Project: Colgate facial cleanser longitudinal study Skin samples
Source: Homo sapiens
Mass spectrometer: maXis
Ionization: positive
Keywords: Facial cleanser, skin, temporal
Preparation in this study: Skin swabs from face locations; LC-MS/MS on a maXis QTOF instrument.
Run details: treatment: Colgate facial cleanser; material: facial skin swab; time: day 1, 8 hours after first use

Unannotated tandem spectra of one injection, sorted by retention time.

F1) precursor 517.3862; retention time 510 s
517.3815|100
261.1430|63
515.3336|30
515.3704|30
334.2022|23
515.4080|22
233.1131|20
137.1364|19
201.1259|18
188.1057|16

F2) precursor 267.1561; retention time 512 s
267.1595|100
209.1152|19
193.1254|16
166.1192|15
181.1202|15
191.1033|14
249.1878|11
249.1420|9

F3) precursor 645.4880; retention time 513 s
645.4807|100
643.4496|30
224.1013|11
213.1310|10
231.1542|9
128.0696|9
359.2316|9
125.0602|8
289.2133|8
387.2351|8

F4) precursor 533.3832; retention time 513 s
533.3779|100
281.1456|6
296.7383|6
531.3312|6
531.4292|6
107.0839|5
95.0855|5
296.1626|5
283.1731|5
282.2701|5

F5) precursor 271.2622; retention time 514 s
271.2660|100
189.1106|13
115.1131|12
115.0739|10
101.0587|10
254.2453|9
237.2303|9
161.1301|8
173.1362|7
253.2092|7

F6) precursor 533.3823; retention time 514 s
533.3773|100
531.3758|9
280.2531|7
531.4027|7
282.2682|7
125.1383|5
250.1154|5
261.1816|5
278.2404|5
531.3279|4

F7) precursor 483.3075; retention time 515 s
483.3071|100
481.2289|17
195.1380|11
481.3636|11
97.0667|10
183.1403|10
183.1864|9
107.0854|8
95.0842|7
247.2058|7

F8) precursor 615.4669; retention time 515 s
287.2031|100
597.4556|37
615.4731|35
361.2374|21
288.2073|17
273.1858|16
598.4625|16
613.4427|15
311.2610|14
259.2123|8

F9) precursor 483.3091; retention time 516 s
483.3044|100
481.3650|9
87.0445|9
155.1057|7
161.0983|7
239.1664|6
465.1370|6
181.0455|6
195.1306|6
408.3044|6

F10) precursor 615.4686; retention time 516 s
287.2008|100
597.4524|89
273.1870|71
311.2599|53
259.1728|49
598.4575|44
361.2408|43
613.4799|40
299.2141|34
259.2084|30

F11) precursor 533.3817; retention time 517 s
533.3802|100
296.2650|6
298.2648|3
253.1421|3
282.2782|3
391.2126|3
215.1272|3
121.0981|3
135.0747|3
280.2640|3

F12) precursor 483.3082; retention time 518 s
483.3086|100
95.0870|28
169.0853|20
327.2479|20
123.0784|19
465.4569|19
121.1035|18
177.1591|16
281.2580|16
287.2868|14

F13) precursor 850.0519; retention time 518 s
807.9977|100
850.0474|34
808.9944|17
847.6033|14
533.3789|13
847.5627|12
173.1316|10
675.9644|10
543.9572|9
534.3987|9

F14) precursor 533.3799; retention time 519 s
533.3804|100
531.3560|22
313.2795|17
254.2545|16
475.2897|15
280.2619|14
364.1678|13
192.1151|12
298.2778|12
262.2606|12

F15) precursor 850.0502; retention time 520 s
808.0059|100
809.0146|19
451.9425|14
299.0683|13
337.1057|11
245.9318|11
847.6297|10
536.4039|9
339.2276|8
538.3187|8

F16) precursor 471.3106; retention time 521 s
471.3070|100
451.3272|15
189.1627|13
171.1039|12
469.3945|12
290.7928|12
337.1095|12
193.1192|11
93.0658|10
213.1938|10

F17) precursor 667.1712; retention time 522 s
429.0892|100
665.5341|55
430.0867|49
359.0267|48
355.0697|43
283.2665|36
360.0283|31
309.2799|22
227.0169|20
233.1782|20

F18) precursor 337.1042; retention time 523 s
337.1041|100
321.3210|8
109.0985|7
205.0846|5
177.1571|5
335.1808|5
335.2216|5
123.1141|4
137.1322|4
321.1325|4

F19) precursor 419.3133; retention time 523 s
149.0221|100
127.1477|88
419.3195|54
95.0845|52
197.1304|46
292.1543|40
305.0952|37
233.2189|36
251.0464|36
99.0464|34

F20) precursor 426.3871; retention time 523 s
226.2133|100
177.1644|45
244.2276|42
126.1007|22
163.0841|21
248.2323|19
217.1882|18
245.2228|18
409.3653|18
285.1719|18

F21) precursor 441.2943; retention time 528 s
441.2913|100
240.2326|60
285.2216|19
244.2283|17
259.2364|17
179.1385|16
100.1151|16
214.2057|15
311.1442|14
179.1038|14

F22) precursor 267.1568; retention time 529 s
251.1284|100
171.1723|95
209.1096|62
229.0015|52
151.1101|44
163.1113|44
265.1460|40

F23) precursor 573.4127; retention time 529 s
317.1735|100
573.4193|73
319.1871|18
318.1754|14
295.2678|9
571.4496|8
570.4958|7
292.1554|6
280.1968|5
312.2663|5

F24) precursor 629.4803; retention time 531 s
611.4721|100
273.1862|82
339.2894|55
301.2156|45
347.2222|40
629.4764|38
612.4785|34
340.2931|21
302.2220|19
275.1870|17

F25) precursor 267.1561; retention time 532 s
208.0987|100
249.1836|90
209.1156|81
250.1506|75
250.0268|57
244.9608|49
232.1755|38
169.0431|37
196.1950|24
249.2328|21

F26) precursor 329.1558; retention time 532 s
329.1523|100
183.0698|25
249.1495|21
169.0908|19
125.0943|18
270.2796|18
271.2705|18
98.9896|16
235.2036|15
300.2729|15

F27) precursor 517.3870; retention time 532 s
517.3922|100
515.3470|67
233.1145|64
235.1283|62
515.3718|55
249.1493|35
515.4443|33
210.1989|33
413.3856|31
101.0573|30

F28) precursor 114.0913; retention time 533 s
114.0887|100
113.0968|12

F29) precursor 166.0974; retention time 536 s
166.0978|100
166.1292|21

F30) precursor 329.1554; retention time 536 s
329.1534|100
159.0807|30
269.2369|25
287.1788|23
176.9902|20
179.1244|19
310.1791|18
271.1534|17
107.0719|14
327.2569|12

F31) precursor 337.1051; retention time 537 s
337.1029|100
335.1861|8
221.1597|6
273.2525|6
107.0875|6
97.0071|6
151.1117|5
139.0522|4
161.1275|4
227.0387|4

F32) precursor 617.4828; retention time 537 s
599.4656|100
273.1863|94
287.2039|85
617.4850|67
327.2865|59
301.2163|57
313.2728|51
600.4796|41
299.2575|31
281.2445|29

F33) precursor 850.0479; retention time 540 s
808.0036|100
850.0475|32
809.0062|19
675.9758|9
563.9659|7
245.9378|5
319.9333|4
543.9617|4

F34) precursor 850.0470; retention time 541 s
807.9984|100
850.0436|44
809.0000|16
675.9839|8
543.9574|4

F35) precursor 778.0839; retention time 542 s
227.2005|100
694.0007|86
778.0839|54
291.2191|45
87.0462|36
261.1664|33
409.9425|30
243.9407|28
561.9818|27
736.0527|27

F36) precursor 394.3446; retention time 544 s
394.3459|100
151.1015|20
157.0981|19
241.2050|16
267.2300|15
109.1037|13
252.1398|11
195.1246|11
275.2687|11
266.0793|10

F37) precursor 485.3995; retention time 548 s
271.1707|100
485.4051|97
272.1695|40
482.5226|18
273.1722|14
257.2103|13
483.4101|13
149.0959|11
159.1028|11
253.1663|11

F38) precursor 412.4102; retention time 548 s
412.4131|100
225.2191|25
124.0961|21
365.2826|16
291.1404|15
258.2546|14
207.2023|13
180.1086|13
133.1001|13
167.1113|13

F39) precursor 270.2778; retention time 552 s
270.2757|100
113.0621|67
251.1969|33
161.0922|26
211.0910|26
252.1648|25
107.0821|25
93.0753|25
253.1168|23
141.0890|20

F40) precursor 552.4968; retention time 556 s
552.5049|100
281.2468|85
550.6396|50
316.2852|39
268.2601|37
296.2924|35
534.4866|33
310.3107|30
262.2495|29
550.4830|26

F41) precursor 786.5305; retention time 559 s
124.0864|100
663.4571|60
439.2052|24
664.4590|19
551.3231|13
607.3940|12
495.2628|10
665.4561|9
786.5323|9
496.2623|8

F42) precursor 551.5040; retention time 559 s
551.5081|100
109.1030|23
549.4805|21
282.2793|18
205.1273|15
242.2238|13
85.0993|13
171.1094|12
239.2393|12
283.2591|11

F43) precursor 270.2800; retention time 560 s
270.2760|100
113.0596|23
83.0497|15
213.1504|13
125.1291|13
127.0750|12
177.0838|11
207.1246|11
268.2723|11
214.1609|10

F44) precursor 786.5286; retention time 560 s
124.0859|100
663.4534|36
551.3223|16
664.4582|15
495.2805|11
125.0752|10
496.2720|9
495.2537|8
607.3835|8
439.1987|8

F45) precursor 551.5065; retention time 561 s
551.5048|100
296.2897|54
314.3018|51
95.0840|32
239.2376|30
549.4888|27
123.1139|25
298.2684|21
282.2799|18
265.2561|18

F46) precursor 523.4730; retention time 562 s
523.4673|100
223.0650|72
168.0748|43
507.4877|43
163.1357|39
279.3166|39
181.1202|35
243.2289|33
521.4528|32
155.1091|32

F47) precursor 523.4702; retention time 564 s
523.4733|100
240.2663|23
521.4595|22
99.0400|21
224.0694|20
307.1587|19
209.2257|17
296.3056|17
348.2266|17
299.0652|17

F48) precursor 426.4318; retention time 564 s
426.4341|100
109.1008|15
117.0881|13
175.1003|11
165.1620|11
205.1856|11
409.3923|10
197.1813|10
235.1334|10
175.1295|8

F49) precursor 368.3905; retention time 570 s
368.3858|100
175.1304|16
123.0766|13
293.2215|11
293.1373|11
157.0848|10
251.1029|10
123.1163|10
111.1188|9
355.0706|9

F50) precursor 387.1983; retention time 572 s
387.1946|100
385.2553|18
159.1010|18
223.0631|17
116.0828|15
179.1069|15
191.1476|14
199.0911|13
187.1409|11
225.0384|9

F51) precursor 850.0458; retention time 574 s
808.0061|100
850.0481|33
809.0165|13
675.9864|12
543.9777|5
319.9385|5

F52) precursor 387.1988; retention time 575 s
387.1990|100
165.1277|21
159.1205|20
205.1629|20
223.0629|19
208.0871|18
141.0877|17
385.1782|15
169.1149|14
283.2551|13

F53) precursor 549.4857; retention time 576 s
549.4908|100
295.2396|10
297.2885|9
233.1913|9
316.3124|9
107.0858|8
489.5139|8
234.2312|8
123.1129|8
295.2763|8

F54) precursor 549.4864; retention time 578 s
549.4897|100
547.5042|21
157.1212|16
151.1464|16
528.9882|16
97.0609|15
249.1854|15
109.1047|15
111.0783|15
195.1213|15

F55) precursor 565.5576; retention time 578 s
310.3110|100
313.2738|70
565.5634|57
282.2778|50
299.3000|39
283.2814|20
327.3355|13
278.2802|13
227.1995|10
215.1664|10

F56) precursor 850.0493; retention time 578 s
808.0067|100
850.0480|41
809.0135|20
675.9887|19
173.1519|8
175.1318|8
233.1759|6
471.9594|6
563.9787|6
115.1103|5

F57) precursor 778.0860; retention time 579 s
693.9884|100
778.0859|50
736.0438|49
369.2122|18
283.2608|17
273.2618|16
737.0355|15
117.0905|15
248.9267|14
233.1701|13

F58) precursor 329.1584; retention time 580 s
329.1597|100
187.0950|24
115.0685|20
97.0670|19
269.2448|16
327.1447|14
249.1822|14
194.0070|12
297.1379|12
258.1497|11

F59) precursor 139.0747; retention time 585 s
139.0732|100
121.1031|10
121.0340|6

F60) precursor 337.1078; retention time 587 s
337.1078|100
205.1596|19
322.3242|17
335.2729|17
278.1714|14
279.2312|14
149.1317|13
335.0013|11
335.2136|9

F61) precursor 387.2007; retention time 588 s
387.1966|100
335.2275|15
385.1676|13
193.1598|12
385.2275|10
225.1068|10
163.1463|9
326.2096|9
385.2538|9
215.0156|9

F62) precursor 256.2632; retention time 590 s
256.2598|100
212.2100|22
237.1774|20
212.0965|18
210.1524|13

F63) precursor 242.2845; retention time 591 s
242.2813|100
111.0491|30
195.1396|17
198.1272|16
183.1397|12

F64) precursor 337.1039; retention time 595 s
337.1034|100
335.2213|9
335.3062|6
200.9472|6
237.0698|5
131.1010|5
256.1519|5
295.1655|5
256.0585|4
213.0134|3

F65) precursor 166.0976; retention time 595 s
124.0859|100
148.0912|97
107.0580|72
83.0616|69
125.0788|65

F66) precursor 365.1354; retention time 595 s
226.9503|100
365.1394|94
309.0875|63
158.9571|45
268.0605|33
119.0885|18
262.2175|18
249.1254|16
300.8870|13
228.9545|12

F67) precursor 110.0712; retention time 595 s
110.0710|100
109.0760|15

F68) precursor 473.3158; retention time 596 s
473.3201|100
267.1151|10
268.1242|7
200.0593|7
311.0950|6
253.0399|5
323.1935|5
226.9415|4
335.1730|4
238.9110|4

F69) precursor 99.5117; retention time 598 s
97.0103|100
96.0082|35
87.0016|30
88.0052|26
79.9942|22

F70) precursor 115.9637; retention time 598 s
115.9641|100
96.0661|6
104.9429|4

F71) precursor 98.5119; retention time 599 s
87.0040|100
97.0080|37
96.0103|32
90.9480|13
88.9507|12

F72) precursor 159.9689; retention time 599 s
159.9722|100
131.9719|51
141.9560|41
97.9719|22
128.9522|18
133.9882|15
117.9503|12
150.9799|11
107.9482|10
113.9621|10

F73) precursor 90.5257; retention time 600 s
87.5006|100
88.0027|94
86.0190|78

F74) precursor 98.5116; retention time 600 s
87.0034|100
77.9958|21
91.9454|20
89.9415|16
96.0071|15

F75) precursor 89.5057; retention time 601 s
87.0032|100
77.9980|9
86.5048|6
